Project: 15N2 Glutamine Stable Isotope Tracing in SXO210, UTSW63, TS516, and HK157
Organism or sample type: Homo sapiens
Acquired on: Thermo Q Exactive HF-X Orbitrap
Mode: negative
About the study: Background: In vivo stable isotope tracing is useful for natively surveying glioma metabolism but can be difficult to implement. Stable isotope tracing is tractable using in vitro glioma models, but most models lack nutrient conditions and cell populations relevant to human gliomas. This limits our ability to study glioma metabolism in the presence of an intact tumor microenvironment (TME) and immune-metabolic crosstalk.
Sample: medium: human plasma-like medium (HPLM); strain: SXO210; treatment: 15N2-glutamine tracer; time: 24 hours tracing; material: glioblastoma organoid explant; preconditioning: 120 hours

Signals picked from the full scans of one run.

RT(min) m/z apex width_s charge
1.20 852.613 5.4e5 14 -
1.20 235.064 4.1e5 12 -
1.20 725.512 4.1e5 11 -
1.20 145.050 4.1e5 16 -
1.20 224.174 4.0e5 14 -
1.20 762.544 3.5e5 15 -
1.20 86.062 3.0e5 17 -
1.20 729.527 2.8e5 12 -
1.20 99.008 2.4e5 25 -
1.22 239.201 9.5e5 11 -
1.22 788.524 9.3e5 18 1
1.22 846.587 8.6e5 22 1
1.22 419.257 6.5e5 20 -
1.22 816.532 5.9e5 12 -
1.22 312.299 5.4e5 11 -
1.22 292.086 4.5e5 7 -
1.22 697.481 3.9e5 18 -
1.22 118.992 3.8e5 22 -
1.22 94.964 3.3e5 6 -
1.22 311.186 3.3e5 10 -
1.22 149.061 3.1e5 23 -
1.24 309.170 1.1e6 15 -
1.24 283.274 1.0e6 9 -
1.24 226.181 8.7e5 11 -
1.24 760.529 6.9e5 19 -
1.24 461.265 6.9e5 15 1
1.24 868.571 5.7e5 15 1
1.24 283.283 3.0e5 14 -
1.24 79.957 2.5e5 10 -
1.26 818.557 1.1e6 18 -
1.26 841.579 8.8e5 17 -
1.26 794.571 8.3e5 18 1
1.26 109.942 7.7e5 53 -
1.26 295.227 7.1e5 19 -
1.26 72.993 6.2e5 25 -
1.26 344.135 6.1e5 9 -
1.26 267.196 5.4e5 17 -
1.26 727.547 5.1e5 11 -
1.26 94.997 4.9e5 10 -
1.26 241.144 4.9e5 20 -
1.26 237.080 4.7e5 28 -
1.26 88.004 4.2e5 9 -
1.26 669.458 4.2e5 19 -
1.26 239.092 3.6e5 15 -
1.26 83.507 3.4e5 19 -
1.26 212.075 3.4e5 45 -
1.26 129.092 3.1e5 23 -
1.26 780.554 3.0e5 9 -
1.26 853.616 3.0e5 11 -
1.26 163.064 2.5e5 10 -
1.26 724.501 2.4e5 28 -
1.26 85.173 2.3e5 17 -
1.26 270.143 2.1e5 6 -
1.28 559.304 9.1e5 19 1
1.28 83.395 8.1e5 23 -
1.28 790.560 7.2e5 18 1
1.28 299.026 6.0e5 143 -
1.28 847.626 5.5e5 18 -
1.28 872.601 5.1e5 12 -
1.28 728.524 4.9e5 14 -
1.28 700.529 4.8e5 25 -
1.28 732.494 3.7e5 16 -
1.28 151.113 3.5e5 5 -
1.28 255.197 2.9e5 16 -
1.28 674.485 2.6e5 16 -
1.28 655.443 2.5e5 19 -
1.28 328.183 2.2e5 18 -
1.30 792.555 1.0e6 22 1
1.30 299.259 9.0e5 14 -
1.30 243.196 6.3e5 20 -
1.30 265.157 6.1e5 12 -
1.30 193.090 5.0e5 15 -
1.30 211.170 4.5e5 20 -
1.30 558.292 4.4e5 18 -
1.30 111.937 3.7e5 50 -
1.30 179.014 2.7e5 8 -
1.30 192.115 2.7e5 8 -
1.30 297.134 2.6e5 14 -
1.32 792.576 8.6e5 20 1
1.32 460.763 8.5e5 15 -
1.32 98.025 5.5e5 37 -
1.32 255.244 3.7e5 9 -
1.32 136.942 2.8e5 35 -
1.32 114.019 2.4e5 5 -
1.33 740.524 8.4e5 19 1
1.33 848.602 7.6e5 19 -
1.33 724.530 7.4e5 19 -
1.33 780.591 6.9e5 22 1
1.33 183.012 5.0e5 24 -
1.33 819.559 4.9e5 18 -
1.33 671.465 4.1e5 16 -
1.33 802.576 3.2e5 8 -
1.33 730.539 2.7e5 11 -
1.33 459.755 2.7e5 10 -
1.33 239.165 2.6e5 15 -
1.33 144.992 1.9e5 10 -
1.35 557.288 1.0e6 22 -
1.35 846.623 8.4e5 25 -
1.35 433.332 4.4e5 24 -
1.35 294.102 3.3e5 12 -
